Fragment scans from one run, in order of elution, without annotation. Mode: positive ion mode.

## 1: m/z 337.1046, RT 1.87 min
abundant, above 50% of base peak: 337.1041. less abundant, 15-50%: 149.0708 296.1503. low abundance, below 15%: 80.9480 87.0708 90.9767 139.9592 213.1130 232.9278 250.9397.

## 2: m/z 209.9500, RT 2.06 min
abundant, above 50% of base peak: 128.9508 150.0663 168.0768. less abundant, 15-50%: 84.9599 105.0336 142.0611 146.9613 149.0598. low abundance, below 15%: 117.9596 164.9304.

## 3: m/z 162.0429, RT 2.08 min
abundant, above 50% of base peak: 121.0164 139.0268 139.9821 162.0429. less abundant, 15-50%: 105.0335 113.9636 116.9660 122.0712. low abundance, below 15%: 120.0147 140.0302.

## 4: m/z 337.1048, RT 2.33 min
abundant, above 50% of base peak: 337.1044. less abundant, 15-50%: 90.9768 149.0710 158.9645 296.1489. low abundance, below 15%: 80.9481 133.9827 184.8893 213.1136 226.9522.

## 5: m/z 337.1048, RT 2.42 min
abundant, above 50% of base peak: 337.1042. less abundant, 15-50%: 80.9481 90.9768 149.0710 158.9643 226.9517 296.1494. low abundance, below 15%: 133.9824 151.0962 184.8890.

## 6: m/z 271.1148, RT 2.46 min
abundant, above 50% of base peak: 184.8891 271.1152. less abundant, 15-50%: 162.9978 230.1407 231.1247. low abundance, below 15%: 124.0869 133.9823 135.0030 148.0871 189.1137.

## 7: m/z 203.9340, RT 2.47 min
abundant, above 50% of base peak: 162.0429 162.9072. less abundant, 15-50%: 113.9638 131.9744 163.0980. low abundance, below 15%: 90.9768 121.0161 139.0271 154.9903 162.1028.

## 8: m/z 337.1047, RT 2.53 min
abundant, above 50% of base peak: 337.1045. less abundant, 15-50%: 89.0599 90.9767 149.0711 151.0964 158.9645 184.8894 296.1503. low abundance, below 15%: 80.9481 226.9530.

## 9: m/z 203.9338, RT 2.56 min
abundant, above 50% of base peak: 162.0428 162.9071. less abundant, 15-50%: 113.9639. low abundance, below 15%: 90.9767 121.0162 131.9747 139.0268 162.1033 162.9981 163.0981.

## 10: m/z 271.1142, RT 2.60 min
abundant, above 50% of base peak: 184.8891 271.1149. less abundant, 15-50%: 162.9980 230.1405. low abundance, below 15%: 87.0440 90.9766 133.9822 135.0029 230.0902 231.1243.

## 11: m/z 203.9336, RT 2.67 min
abundant, above 50% of base peak: 162.0429. less abundant, 15-50%: 139.0268 162.9072. low abundance, below 15%: 90.9767 113.9636 121.0162 162.1026 162.9981 163.0473 163.0981.

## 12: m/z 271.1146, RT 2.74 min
abundant, above 50% of base peak: 184.8892 271.1151. less abundant, 15-50%: 162.9980 230.1402 231.1232. low abundance, below 15%: 90.9767 124.0869 133.9828 135.0030 148.0869.

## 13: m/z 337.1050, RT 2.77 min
abundant, above 50% of base peak: 90.9768 158.9642 337.1046. less abundant, 15-50%: 184.8887 226.9516. low abundance, below 15%: 80.9480 132.9875 133.9825 149.0709 296.1502.

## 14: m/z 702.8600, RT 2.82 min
abundant, above 50% of base peak: 226.9518. less abundant, 15-50%: 90.9767 158.9643 362.9262. low abundance, below 15%: 91.0575 285.0093 299.0612 355.0705 359.0279 430.9140.

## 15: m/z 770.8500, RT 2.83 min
abundant, above 50% of base peak: 226.9517. less abundant, 15-50%: 90.9767 158.9643 362.9262. low abundance, below 15%: 89.0600 216.9227 227.9547 294.9396 430.9143 518.2275.

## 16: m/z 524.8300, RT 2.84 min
abundant, above 50% of base peak: 184.8891 252.8764 320.8636. less abundant, 15-50%: 90.9767 388.8529. low abundance, below 15%: 89.0597 133.0862 185.8891 253.8761 321.8637.

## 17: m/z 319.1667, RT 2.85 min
abundant, above 50% of base peak: 319.1666. less abundant, 15-50%: 184.8890. low abundance, below 15%: 80.9481 82.9451 90.9766 124.0867 164.9300 182.8944 252.8760 307.7050.

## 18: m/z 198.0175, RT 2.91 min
abundant, above 50% of base peak: 115.9642. less abundant, 15-50%: 125.0026 133.9748. low abundance, below 15%: 100.0758 106.9918 126.9552 132.9908 156.9910 158.0028 176.0134.

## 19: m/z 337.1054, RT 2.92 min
abundant, above 50% of base peak: 149.0712 337.1052. less abundant, 15-50%: 80.9481 90.9767 184.8889 213.1134 254.1399 290.8496 296.1497. low abundance, below 15%: 82.9452.

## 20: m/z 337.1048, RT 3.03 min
abundant, above 50% of base peak: 296.1503 337.1047. less abundant, 15-50%: 149.0709 272.8659 290.8762. low abundance, below 15%: 90.9768 213.1125 232.8699 254.1406 295.1682.

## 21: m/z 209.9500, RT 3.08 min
abundant, above 50% of base peak: 84.9599 128.9508 146.9614 150.0663. less abundant, 15-50%: 102.9702 117.9596 125.9863 143.9970 149.0598 168.0769.

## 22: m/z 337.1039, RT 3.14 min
abundant, above 50% of base peak: 232.9282 250.9390 337.1049. less abundant, 15-50%: 149.0707 296.1489. low abundance, below 15%: 84.9598 186.9226 204.9335 214.9180 255.9436.

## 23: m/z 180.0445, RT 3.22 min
abundant, above 50% of base peak: 97.9914 111.9684 116.0020. less abundant, 15-50%: 113.9638 116.9720 129.9790 139.9634 139.9880 157.9740. low abundance, below 15%: 131.9743.

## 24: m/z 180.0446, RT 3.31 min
abundant, above 50% of base peak: 97.9914 111.9684 116.0020. less abundant, 15-50%: 113.9638 116.9720 129.9790 139.9634 157.9741. low abundance, below 15%: 131.9743 139.9883.

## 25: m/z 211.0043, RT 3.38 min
abundant, above 50% of base peak: 88.9527 128.9508. less abundant, 15-50%: 86.9559 106.9632 129.9792 146.9614 147.9897 149.0598. low abundance, below 15%: 86.9640 113.9638.

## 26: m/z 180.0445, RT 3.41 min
abundant, above 50% of base peak: 97.9914 111.9684 116.0019. less abundant, 15-50%: 113.9638 116.9720 129.9790 139.9633 157.9740. low abundance, below 15%: 131.9745 139.9886.

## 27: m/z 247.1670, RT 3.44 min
abundant, above 50% of base peak: 124.0870. less abundant, 15-50%: 176.9720. low abundance, below 15%: 125.0908 128.9509 146.9613 194.9827 201.9321 204.9674 224.9275 224.9519.

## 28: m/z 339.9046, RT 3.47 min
abundant, above 50% of base peak: 315.8854. less abundant, 15-50%: 152.9474 170.9578 251.9244 275.8645 276.8665 297.8760 316.8881 317.8763. low abundance, below 15%: 274.8633.

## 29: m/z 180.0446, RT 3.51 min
abundant, above 50% of base peak: 97.9915 111.9685. less abundant, 15-50%: 113.9639 116.0021 116.9721 129.9791 139.9635 157.9742. low abundance, below 15%: 131.9744 139.9896.

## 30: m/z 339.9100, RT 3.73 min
abundant, above 50% of base peak: 315.8851. less abundant, 15-50%: 297.8754 317.8745. low abundance, below 15%: 251.9251 275.8621 276.8665 287.8894 294.8836 298.8758 316.8848.

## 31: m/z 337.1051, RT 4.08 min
abundant, above 50% of base peak: 337.1044. less abundant, 15-50%: 232.9287 250.9384 267.8835 314.8740. low abundance, below 15%: 214.9176 272.8795 285.8943 295.8763 330.8440.

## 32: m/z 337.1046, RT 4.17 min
abundant, above 50% of base peak: 337.1046. less abundant, 15-50%: 232.9287. low abundance, below 15%: 250.9387 267.8829 295.8752 296.1516 296.8619 312.8304 314.8722 323.9084.

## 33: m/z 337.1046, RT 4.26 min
abundant, above 50% of base peak: 337.1042. less abundant, 15-50%: 232.9277. low abundance, below 15%: 84.9599 149.0711 161.7958 250.9380 267.8824 295.8770 296.1492.

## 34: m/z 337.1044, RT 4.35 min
abundant, above 50% of base peak: 337.1044. less abundant, 15-50%: 232.9287. low abundance, below 15%: 149.0705 155.0221 204.9337 250.9384 267.8837 295.8778 296.1486.

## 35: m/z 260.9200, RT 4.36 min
abundant, above 50% of base peak: 90.9767 237.9088. less abundant, 15-50%: 154.9421 172.9529 195.9681. low abundance, below 15%: 84.9598 194.0118 220.9352 238.9301 255.9194.

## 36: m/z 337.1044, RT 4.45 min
abundant, above 50% of base peak: 337.1045. less abundant, 15-50%: 232.9281. low abundance, below 15%: 85.9106 90.9767 103.8875 149.0707 214.9176 250.9386 296.1492 304.7322.

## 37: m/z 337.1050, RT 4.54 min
abundant, above 50% of base peak: 337.1041. less abundant, 15-50%: 232.9272. low abundance, below 15%: 80.9479 149.0717 250.9391 296.1494 308.9033 315.9459.

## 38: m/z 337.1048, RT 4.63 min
abundant, above 50% of base peak: 337.1046. less abundant, 15-50%: 232.9284. low abundance, below 15%: 80.9483 149.0717 169.8400 173.1691 196.2087 250.9396 296.1510 335.3144.

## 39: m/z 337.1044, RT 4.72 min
abundant, above 50% of base peak: 337.1045. less abundant, 15-50%: 232.9282. low abundance, below 15%: 80.9482 90.9765 149.0710 158.9638 167.8936 174.2056 250.9382 296.1512.

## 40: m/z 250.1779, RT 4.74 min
abundant, above 50% of base peak: 250.1776. less abundant, 15-50%: 84.9599 143.9966 161.0960 162.0429 203.9380 208.9431 226.9545. low abundance, below 15%: 152.0466 205.1227.

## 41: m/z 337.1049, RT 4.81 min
abundant, above 50% of base peak: 337.1043. low abundance, below 15%: 79.0965 80.9480 90.9768 104.0860 149.0709 232.9285 296.1496.

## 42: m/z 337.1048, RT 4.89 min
abundant, above 50% of base peak: 337.1047. less abundant, 15-50%: 296.1514. low abundance, below 15%: 80.9482 90.9767 118.0249 132.0669 149.0708 158.9642 232.9286 250.9394.

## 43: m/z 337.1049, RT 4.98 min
abundant, above 50% of base peak: 337.1043. less abundant, 15-50%: 90.9767. low abundance, below 15%: 80.9480 103.1296 133.9825 149.0707 158.9642 193.7967 296.1488.

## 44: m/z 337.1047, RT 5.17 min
abundant, above 50% of base peak: 337.1046. less abundant, 15-50%: 80.9482 90.9767 158.9641 296.1500. low abundance, below 15%: 82.9452 133.9826 149.0710 213.1129 226.9506.

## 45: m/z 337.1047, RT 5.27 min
abundant, above 50% of base peak: 337.1044. less abundant, 15-50%: 90.9767 149.0707 158.9642 296.1508. low abundance, below 15%: 80.9480 132.9869 184.8895 226.9517 295.1656.

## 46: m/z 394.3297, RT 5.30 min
abundant, above 50% of base peak: 394.3287. low abundance, below 15%: 80.9480 89.0599 90.9767 149.0229 153.1062 157.8828 184.8896 304.2604 352.8559.

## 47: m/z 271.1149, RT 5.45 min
abundant, above 50% of base peak: 184.8890 271.1151. less abundant, 15-50%: 133.9822 135.0030 162.9977 230.1404 231.1228. low abundance, below 15%: 90.9765 124.0868 148.0865.

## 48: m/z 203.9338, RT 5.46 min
abundant, above 50% of base peak: 113.9638 162.0429. less abundant, 15-50%: 139.0269 162.9071 163.0974. low abundance, below 15%: 90.9766 131.9744 154.9905 162.1025 162.9977.

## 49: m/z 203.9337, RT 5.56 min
abundant, above 50% of base peak: 162.0429 162.9072. less abundant, 15-50%: 113.9639 139.0268. low abundance, below 15%: 90.9767 121.0163 162.9981 163.0464 163.0979 163.9075.

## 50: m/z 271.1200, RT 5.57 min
abundant, above 50% of base peak: 184.8891. less abundant, 15-50%: 162.9979 230.1409. low abundance, below 15%: 90.9766 124.0870 133.9823 135.0028 148.0870 230.0901 231.1240.

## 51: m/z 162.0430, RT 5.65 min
abundant, above 50% of base peak: 121.0162 139.0268 162.0429. low abundance, below 15%: 80.9479 90.9767 98.0004 122.0002 122.0714 123.0792 140.0819.

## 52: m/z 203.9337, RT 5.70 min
abundant, above 50% of base peak: 162.0429. less abundant, 15-50%: 139.0269 162.9071. low abundance, below 15%: 90.9767 113.9638 121.0163 162.1023 162.9977 163.0479 163.0976.

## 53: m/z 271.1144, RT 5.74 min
abundant, above 50% of base peak: 184.8891 271.1149. less abundant, 15-50%: 162.9980 230.1401 231.1243. low abundance, below 15%: 87.0442 90.9767 133.9824 135.0027 148.0870.

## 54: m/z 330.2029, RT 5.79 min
abundant, above 50% of base peak: 124.0870 165.1136 207.1242. less abundant, 15-50%: 166.0978. low abundance, below 15%: 83.0605 125.0711 148.0867 166.1177 184.8888 208.1276.

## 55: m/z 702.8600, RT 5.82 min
abundant, above 50% of base peak: 226.9517. less abundant, 15-50%: 90.9767 158.9643 362.9267. low abundance, below 15%: 227.9548 294.9382 363.9272 430.9138.

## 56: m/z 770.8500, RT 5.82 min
abundant, above 50% of base peak: 226.9517. less abundant, 15-50%: 90.9767 158.9642 362.9262. low abundance, below 15%: 227.9549 294.9384 430.9136.

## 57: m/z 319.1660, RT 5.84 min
abundant, above 50% of base peak: 319.1665. less abundant, 15-50%: 184.8889. low abundance, below 15%: 80.9480 82.9450 90.9767 107.0605 182.8942 213.1132 252.8764 278.1392.

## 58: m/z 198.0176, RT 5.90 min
abundant, above 50% of base peak: 115.9642. less abundant, 15-50%: 80.9481 133.9748. low abundance, below 15%: 100.0759 125.0026 132.9908 139.0865 156.9907 158.0030 158.1540.

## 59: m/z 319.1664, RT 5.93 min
abundant, above 50% of base peak: 319.1664. less abundant, 15-50%: 80.9480. low abundance, below 15%: 82.9449 90.9768 107.9671 164.9302 184.8890 246.9575 253.8618 271.2020.

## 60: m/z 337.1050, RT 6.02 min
abundant, above 50% of base peak: 337.1045. less abundant, 15-50%: 80.9481 90.9768 149.0708 296.1498. low abundance, below 15%: 213.1133 232.8710 272.8660 290.8763 295.1676.

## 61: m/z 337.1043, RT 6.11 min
abundant, above 50% of base peak: 232.9283 337.1047. less abundant, 15-50%: 149.0706 204.9329 214.9173 250.9389 296.1486. low abundance, below 15%: 84.9598 213.1120 254.1413.

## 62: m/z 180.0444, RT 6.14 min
abundant, above 50% of base peak: 97.9914 111.9684 116.0019 116.9719. less abundant, 15-50%: 113.9637 129.9789 139.9879 157.9738. low abundance, below 15%: 131.9744 139.9633.

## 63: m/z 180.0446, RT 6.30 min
abundant, above 50% of base peak: 97.9914 116.0020. less abundant, 15-50%: 111.9684 116.9720 129.9791. low abundance, below 15%: 113.9638 134.0124 139.9634 139.9883 157.9741.

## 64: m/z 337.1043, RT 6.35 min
abundant, above 50% of base peak: 232.9283 250.9389 337.1047. low abundance, below 15%: 84.9599 158.9278 186.9230 204.9340 214.9180 255.9441 296.1496.

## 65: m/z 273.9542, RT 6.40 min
abundant, above 50% of base peak: 210.9508 232.9283. less abundant, 15-50%: 84.9598 228.9613 250.9384. low abundance, below 15%: 158.9282 204.9331 208.9548 214.9172 233.9669.

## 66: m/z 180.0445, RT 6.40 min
abundant, above 50% of base peak: 97.9914 116.0020. less abundant, 15-50%: 111.9684 116.9721 129.9790. low abundance, below 15%: 105.0337 113.9638 139.9634 139.9890 157.9742.

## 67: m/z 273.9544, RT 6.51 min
abundant, above 50% of base peak: 210.9506 232.9283. less abundant, 15-50%: 84.9598 204.9337 208.9554 228.9613 250.9388. low abundance, below 15%: 158.9281 176.9385 214.9169.

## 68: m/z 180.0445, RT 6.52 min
abundant, above 50% of base peak: 97.9914 111.9684 116.0020. less abundant, 15-50%: 116.9723 129.9790 139.9634 157.9742. low abundance, below 15%: 84.9599 105.0336 113.9637.

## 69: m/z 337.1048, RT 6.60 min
abundant, above 50% of base peak: 232.9284 337.1038. less abundant, 15-50%: 214.9174 250.9389 267.8823 295.8792 314.8734. low abundance, below 15%: 84.9599 296.8611 309.8508.

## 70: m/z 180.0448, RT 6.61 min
abundant, above 50% of base peak: 97.9914 111.9684 116.0020. less abundant, 15-50%: 116.9723 129.9791 139.9635 157.9741 157.9930. low abundance, below 15%: 105.0336 139.9822.

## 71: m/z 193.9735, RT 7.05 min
abundant, above 50% of base peak: 138.0663 141.9703 170.9729. less abundant, 15-50%: 82.9334 89.0597 133.0859 135.0442 142.9782 176.9722. low abundance, below 15%: 107.9600.

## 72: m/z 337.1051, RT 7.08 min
abundant, above 50% of base peak: 337.1045. less abundant, 15-50%: 232.9292 267.8829 295.8792 314.8737. low abundance, below 15%: 86.1143 249.9279 250.9388 296.1512 296.8622.

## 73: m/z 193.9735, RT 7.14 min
abundant, above 50% of base peak: 89.0599 138.0662 141.9702 170.9729. less abundant, 15-50%: 133.0864 135.0439 142.9783 176.9717. low abundance, below 15%: 107.9598 156.9574.

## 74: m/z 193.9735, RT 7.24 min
abundant, above 50% of base peak: 89.0598 138.0662 170.9728. less abundant, 15-50%: 133.0859 135.0440 141.9702 142.9782. low abundance, below 15%: 107.9597 169.9745 176.9719.

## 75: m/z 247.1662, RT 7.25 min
abundant, above 50% of base peak: 124.0870. low abundance, below 15%: 125.0907 128.9504 176.9719 183.9222 194.9818 201.9332 204.9665 224.9277 247.1664.

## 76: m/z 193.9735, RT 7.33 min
abundant, above 50% of base peak: 89.0599 138.0663 170.9730. less abundant, 15-50%: 130.0170 135.0442 141.9702 142.9782. low abundance, below 15%: 111.9683 112.9668 133.0861.

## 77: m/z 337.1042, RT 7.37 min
abundant, above 50% of base peak: 337.1044. less abundant, 15-50%: 232.9282. low abundance, below 15%: 250.9394 267.8822 314.8728.

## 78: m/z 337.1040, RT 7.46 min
abundant, above 50% of base peak: 337.1050. less abundant, 15-50%: 232.9283 250.9394 296.1502. low abundance, below 15%: 84.9602 149.0706 214.9182 267.8834 272.8812 295.8797.

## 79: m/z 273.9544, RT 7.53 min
abundant, above 50% of base peak: 210.9505 232.9283. less abundant, 15-50%: 84.9599 204.9333 208.9554 214.9183 228.9611 250.9388. low abundance, below 15%: 158.9275 176.9378.

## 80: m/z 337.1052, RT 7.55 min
abundant, above 50% of base peak: 337.1045. less abundant, 15-50%: 232.9290 250.9389. low abundance, below 15%: 191.8084 214.9185 267.8833 296.1495 324.8221.

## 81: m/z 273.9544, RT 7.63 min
abundant, above 50% of base peak: 210.9508 232.9282. less abundant, 15-50%: 84.9598 208.9551 228.9612 250.9390. low abundance, below 15%: 109.1010 204.9339 214.9182 233.9662.

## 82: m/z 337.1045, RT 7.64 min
abundant, above 50% of base peak: 337.1046. less abundant, 15-50%: 232.9287 250.9396. low abundance, below 15%: 117.0502 149.0717 214.9171 251.0488 261.9258 296.1515 329.7851.

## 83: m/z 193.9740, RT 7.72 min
abundant, above 50% of base peak: 89.0599 135.0442 138.0664 141.9705 170.9729. less abundant, 15-50%: 111.9685 112.9666 130.0170 133.0859 142.9788.

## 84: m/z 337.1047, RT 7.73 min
abundant, above 50% of base peak: 337.1046. less abundant, 15-50%: 232.9285 250.9395. low abundance, below 15%: 139.8340 149.0722 162.9934 199.1670 247.1876 289.7757 296.1504.

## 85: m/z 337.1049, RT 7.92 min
abundant, above 50% of base peak: 337.1043. less abundant, 15-50%: 232.9286. low abundance, below 15%: 80.9477 90.9771 105.0161 171.0149 204.9341 214.9169 250.9389 296.1508.

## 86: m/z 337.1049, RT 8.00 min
abundant, above 50% of base peak: 337.1045. less abundant, 15-50%: 232.9283. low abundance, below 15%: 80.9482 90.9768 149.0714 214.9170 250.9384 296.1502.

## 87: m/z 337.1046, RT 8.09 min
abundant, above 50% of base peak: 337.1045. less abundant, 15-50%: 232.9276 296.1499. low abundance, below 15%: 80.9478 90.9763 113.0076 134.9672 149.0712 214.9169 250.9386.

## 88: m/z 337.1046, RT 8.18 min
abundant, above 50% of base peak: 337.1040. less abundant, 15-50%: 232.9276. low abundance, below 15%: 76.0744 80.9480 90.9767 128.0876 149.0714 250.9382 296.1501.

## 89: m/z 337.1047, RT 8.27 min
abundant, above 50% of base peak: 337.1041. less abundant, 15-50%: 232.9284. low abundance, below 15%: 80.9479 90.9768 149.0710 160.8781 204.9332 214.9166 250.9387 296.1493.

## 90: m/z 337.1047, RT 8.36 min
abundant, above 50% of base peak: 337.1047. less abundant, 15-50%: 80.9482 232.9284 296.1500. low abundance, below 15%: 90.9768 149.0709 226.9521 250.9384 310.8837 313.6632.

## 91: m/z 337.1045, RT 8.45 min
abundant, above 50% of base peak: 337.1047. less abundant, 15-50%: 90.9767 232.9285 296.1498. low abundance, below 15%: 80.9480 149.0711 158.9643 226.9515 250.9367 278.8911.

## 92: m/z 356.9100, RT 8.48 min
abundant, above 50% of base peak: 90.9767 220.9347. less abundant, 15-50%: 288.9217. low abundance, below 15%: 152.9864 161.0963 221.9378 249.1848.

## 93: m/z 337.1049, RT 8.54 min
abundant, above 50% of base peak: 337.1044. less abundant, 15-50%: 296.1506. low abundance, below 15%: 80.9479 82.9448 90.9766 149.0713 158.9640 232.9284 246.8817 250.9385.

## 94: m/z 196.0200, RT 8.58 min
abundant, above 50% of base peak: 113.9638. less abundant, 15-50%: 95.0493 131.9742 138.0662 149.9617 167.0705 172.9774. low abundance, below 15%: 125.9643 131.9514 154.9906.

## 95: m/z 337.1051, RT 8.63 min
abundant, above 50% of base peak: 337.1046. low abundance, below 15%: 80.9479 90.9767 149.0709 158.9645 226.9528 232.9293 296.1503 308.1649 321.2636.

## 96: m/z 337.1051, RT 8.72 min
abundant, above 50% of base peak: 337.1044. less abundant, 15-50%: 80.9480 90.9767 296.1496. low abundance, below 15%: 132.9877 149.0712 158.9646 213.1141 226.9505 232.9295.

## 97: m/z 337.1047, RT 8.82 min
abundant, above 50% of base peak: 337.1046. less abundant, 15-50%: 80.9480 90.9766. low abundance, below 15%: 133.9828 149.0712 158.9642 213.1136 226.9525 296.1502 319.1701.

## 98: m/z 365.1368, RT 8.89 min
abundant, above 50% of base peak: 365.1362. less abundant, 15-50%: 90.9767. low abundance, below 15%: 80.9481 82.9454 89.0598 149.0234.

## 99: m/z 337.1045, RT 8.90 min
abundant, above 50% of base peak: 337.1044. less abundant, 15-50%: 80.9481 90.9767 149.0710 158.9639 296.1498. low abundance, below 15%: 133.9825 164.9303 226.9517 254.1402.

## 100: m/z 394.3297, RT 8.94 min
abundant, above 50% of base peak: 394.3289. low abundance, below 15%: 80.9479 89.0596 90.9770 184.8888 304.2621 352.8545.

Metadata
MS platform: Q Exactive
Run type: blank
Dataset: ONR RatStudy
